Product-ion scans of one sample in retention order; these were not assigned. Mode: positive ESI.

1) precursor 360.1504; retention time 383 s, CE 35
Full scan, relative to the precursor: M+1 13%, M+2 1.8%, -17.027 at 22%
[162.957, 46] / [180.048, 58] / [198.066, 59] / [289.110, 121] / [306.730, 130] / [324.061, 172] / [324.819, 999] / [341.920, 144] / [342.838, 668]

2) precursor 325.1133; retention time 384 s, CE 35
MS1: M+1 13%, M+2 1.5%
[127.132, 158] / [145.048, 247] / [162.976, 379] / [247.005, 42] / [253.195, 70] / [258.928, 139] / [270.989, 303] / [288.870, 999] / [306.895, 100]

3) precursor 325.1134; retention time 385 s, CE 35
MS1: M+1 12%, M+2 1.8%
[127.014, 148] / [144.932, 247] / [162.890, 363] / [247.016, 46] / [253.044, 88] / [258.969, 157] / [270.995, 295] / [287.794, 75] / [288.815, 999] / [307.067, 79]

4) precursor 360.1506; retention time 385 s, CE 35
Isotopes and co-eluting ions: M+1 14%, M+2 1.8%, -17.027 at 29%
[180.132, 57] / [198.106, 52] / [276.832, 48] / [288.886, 127] / [306.956, 97] / [323.818, 99] / [324.758, 999] / [341.938, 63] / [342.806, 674]

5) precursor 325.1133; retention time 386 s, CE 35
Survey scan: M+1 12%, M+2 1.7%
[127.024, 136] / [144.941, 212] / [162.962, 324] / [246.969, 50] / [252.952, 94] / [258.832, 160] / [270.957, 315] / [287.999, 89] / [288.785, 999] / [306.882, 75]

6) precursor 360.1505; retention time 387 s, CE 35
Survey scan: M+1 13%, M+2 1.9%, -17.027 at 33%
[180.085, 59] / [198.068, 63] / [276.786, 48] / [288.956, 122] / [306.788, 119] / [323.919, 124] / [324.792, 999] / [342.683, 702]

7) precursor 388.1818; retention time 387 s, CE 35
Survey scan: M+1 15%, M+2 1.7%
[127.098, 363] / [144.917, 317] / [162.926, 416] / [208.131, 429] / [225.983, 398] / [259.018, 172] / [271.273, 46] / [289.105, 419] / [306.235, 46] / [306.977, 175] / [324.183, 410] / [324.939, 999] / [326.998, 76] / [342.899, 77] / [344.077, 60] / [366.986, 78]

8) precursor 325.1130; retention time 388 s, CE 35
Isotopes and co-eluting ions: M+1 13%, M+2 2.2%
[127.131, 165] / [144.914, 280] / [163.045, 353] / [222.983, 42] / [246.982, 53] / [252.999, 105] / [258.848, 174] / [271.142, 296] / [288.319, 316] / [288.948, 999] / [306.934, 99]

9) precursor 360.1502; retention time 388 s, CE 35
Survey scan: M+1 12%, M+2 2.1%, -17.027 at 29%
[127.138, 42] / [180.076, 65] / [198.061, 60] / [276.856, 54] / [289.010, 147] / [306.774, 139] / [324.077, 250] / [324.853, 999] / [341.909, 120] / [342.759, 733]

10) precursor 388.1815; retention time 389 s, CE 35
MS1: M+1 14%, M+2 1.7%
[127.088, 387] / [145.009, 391] / [162.887, 443] / [208.185, 289] / [225.993, 357] / [246.748, 44] / [258.193, 82] / [258.997, 221] / [275.774, 60] / [276.987, 103] / [288.127, 97] / [288.840, 632] / [306.797, 238] / [324.297, 490] / [324.959, 999] / [327.146, 58] / [343.337, 66] / [344.214, 82] / [366.878, 51]

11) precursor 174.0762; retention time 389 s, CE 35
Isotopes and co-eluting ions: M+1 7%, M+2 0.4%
[114.059, 999] / [128.080, 238]

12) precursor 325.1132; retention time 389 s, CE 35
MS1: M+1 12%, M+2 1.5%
[127.084, 184] / [144.966, 297] / [162.991, 447] / [222.907, 43] / [247.151, 47] / [252.936, 118] / [258.817, 170] / [271.142, 347] / [288.253, 398] / [288.932, 999] / [307.036, 89]

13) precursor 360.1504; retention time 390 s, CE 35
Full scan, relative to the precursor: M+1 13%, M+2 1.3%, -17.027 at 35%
[180.067, 65] / [198.069, 62] / [276.948, 48] / [289.050, 139] / [306.799, 118] / [324.107, 189] / [324.896, 999] / [341.733, 93] / [342.740, 755]

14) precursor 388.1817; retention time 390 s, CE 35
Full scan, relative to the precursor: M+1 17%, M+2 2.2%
[127.071, 302] / [145.070, 268] / [163.072, 250] / [208.195, 276] / [226.113, 242] / [258.182, 79] / [258.827, 177] / [270.879, 58] / [276.783, 103] / [288.244, 65] / [288.973, 428] / [306.220, 69] / [306.902, 155] / [323.994, 282] / [324.831, 999] / [325.760, 51] / [326.738, 51] / [342.798, 110] / [366.840, 72] / [369.178, 77]

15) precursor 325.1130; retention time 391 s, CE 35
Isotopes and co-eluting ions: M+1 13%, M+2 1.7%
[97.121, 42] / [127.013, 172] / [144.968, 295] / [162.882, 430] / [247.064, 46] / [252.968, 108] / [258.101, 45] / [258.837, 145] / [270.987, 353] / [288.064, 193] / [288.888, 999] / [307.069, 81]

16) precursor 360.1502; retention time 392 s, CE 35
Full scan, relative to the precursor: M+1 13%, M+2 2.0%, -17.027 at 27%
[162.979, 51] / [180.062, 58] / [198.146, 55] / [276.734, 43] / [288.832, 162] / [306.856, 106] / [323.894, 161] / [324.790, 999] / [342.102, 169] / [342.820, 580]

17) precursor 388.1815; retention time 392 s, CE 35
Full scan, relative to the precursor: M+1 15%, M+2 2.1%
[127.064, 442] / [144.920, 575] / [163.030, 477] / [208.143, 362] / [226.039, 427] / [247.140, 78] / [258.152, 164] / [258.971, 322] / [271.085, 88] / [275.925, 52] / [276.731, 55] / [288.937, 850] / [307.225, 226] / [324.216, 310] / [324.886, 999] / [342.943, 91]

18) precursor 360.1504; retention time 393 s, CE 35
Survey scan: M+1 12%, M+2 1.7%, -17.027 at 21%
[162.976, 40] / [180.077, 56] / [198.156, 50] / [276.793, 41] / [288.931, 143] / [306.827, 105] / [323.881, 117] / [324.796, 999] / [341.887, 88] / [342.779, 693]

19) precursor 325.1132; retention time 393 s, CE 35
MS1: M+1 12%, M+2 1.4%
[97.054, 40] / [127.008, 209] / [144.935, 313] / [163.078, 398] / [253.051, 84] / [258.319, 55] / [259.043, 137] / [270.923, 314] / [288.016, 150] / [288.916, 999] / [306.821, 119]

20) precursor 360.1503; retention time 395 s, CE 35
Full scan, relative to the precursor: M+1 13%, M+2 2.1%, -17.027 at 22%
[180.048, 53] / [198.152, 44] / [276.769, 45] / [288.981, 103] / [306.792, 94] / [324.723, 999] / [342.251, 273] / [342.875, 480]

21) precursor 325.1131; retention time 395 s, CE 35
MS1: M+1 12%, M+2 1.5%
[97.060, 63] / [127.095, 298] / [144.942, 429] / [160.177, 67] / [161.187, 49] / [162.884, 665] / [247.031, 59] / [253.134, 88] / [258.754, 225] / [271.101, 340] / [288.294, 365] / [288.996, 999] / [307.090, 134]

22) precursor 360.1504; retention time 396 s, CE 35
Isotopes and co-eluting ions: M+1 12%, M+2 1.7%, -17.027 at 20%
[163.010, 51] / [180.052, 58] / [198.149, 55] / [276.712, 59] / [288.835, 176] / [306.898, 121] / [324.182, 314] / [324.870, 999] / [342.666, 891]

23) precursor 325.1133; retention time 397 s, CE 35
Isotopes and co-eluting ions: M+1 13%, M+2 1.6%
[96.990, 72] / [127.007, 270] / [144.953, 455] / [160.143, 85] / [161.157, 78] / [162.877, 718] / [246.865, 80] / [253.003, 100] / [258.765, 202] / [270.948, 347] / [288.217, 203] / [288.848, 999] / [306.988, 133]

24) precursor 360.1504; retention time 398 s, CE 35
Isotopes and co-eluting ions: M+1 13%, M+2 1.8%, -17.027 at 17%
[162.905, 49] / [180.113, 60] / [198.042, 68] / [276.880, 55] / [288.923, 145] / [306.711, 136] / [323.286, 40] / [324.150, 193] / [324.793, 999] / [342.252, 161] / [342.893, 592]

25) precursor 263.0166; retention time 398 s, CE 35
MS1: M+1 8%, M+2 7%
[115.960, 64] / [134.061, 236] / [145.110, 76] / [146.919, 110] / [148.003, 96] / [149.158, 69] / [158.933, 62] / [163.087, 66] / [173.101, 76] / [182.015, 152] / [185.112, 86] / [190.861, 73] / [199.053, 256] / [201.178, 80] / [202.092, 66] / [203.124, 173] / [216.909, 494] / [217.994, 83] / [221.741, 72] / [225.950, 65] / [227.046, 85] / [228.073, 72] / [231.079, 89] / [232.938, 136] / [241.273, 133] / [244.090, 310] / [245.071, 999] / [246.098, 135]

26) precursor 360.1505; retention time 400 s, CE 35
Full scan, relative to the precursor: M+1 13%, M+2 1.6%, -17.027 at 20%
[180.025, 53] / [198.181, 55] / [276.925, 41] / [288.956, 107] / [306.891, 94] / [323.763, 107] / [324.789, 999] / [341.995, 140] / [342.808, 660]

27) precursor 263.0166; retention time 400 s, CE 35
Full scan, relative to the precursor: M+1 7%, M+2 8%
[130.174, 51] / [134.118, 69] / [136.017, 48] / [165.069, 122] / [170.981, 118] / [177.211, 58] / [182.077, 88] / [183.145, 49] / [191.151, 94] / [199.013, 170] / [201.102, 53] / [205.119, 47] / [217.092, 421] / [218.013, 43] / [219.247, 82] / [220.813, 519] / [221.852, 105] / [226.065, 46] / [227.197, 186] / [228.226, 81] / [232.276, 54] / [234.204, 69] / [235.136, 79] / [241.235, 47] / [243.180, 62] / [245.166, 999] / [246.051, 42] / [254.136, 46]

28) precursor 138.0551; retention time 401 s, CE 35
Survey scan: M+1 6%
[81.068, 83] / [83.013, 57] / [101.067, 457] / [102.132, 89] / [110.993, 49] / [118.939, 999] / [120.138, 98]

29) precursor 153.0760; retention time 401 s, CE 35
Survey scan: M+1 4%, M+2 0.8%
[69.058, 78] / [87.091, 66] / [99.082, 102] / [111.099, 60] / [116.982, 747] / [125.028, 99] / [135.024, 999]

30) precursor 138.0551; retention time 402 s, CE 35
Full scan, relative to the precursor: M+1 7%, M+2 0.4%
[83.042, 60] / [95.132, 55] / [101.071, 326] / [119.019, 999] / [119.958, 101] / [138.053, 93]

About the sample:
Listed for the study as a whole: Jatropha curcas, blank sample
Instrument: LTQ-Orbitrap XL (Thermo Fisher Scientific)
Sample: dev stage: stage 4; organism: Jatropha curcas; isolate: KDRI2022_SE15_JC0004; tissue: fruit
Dataset: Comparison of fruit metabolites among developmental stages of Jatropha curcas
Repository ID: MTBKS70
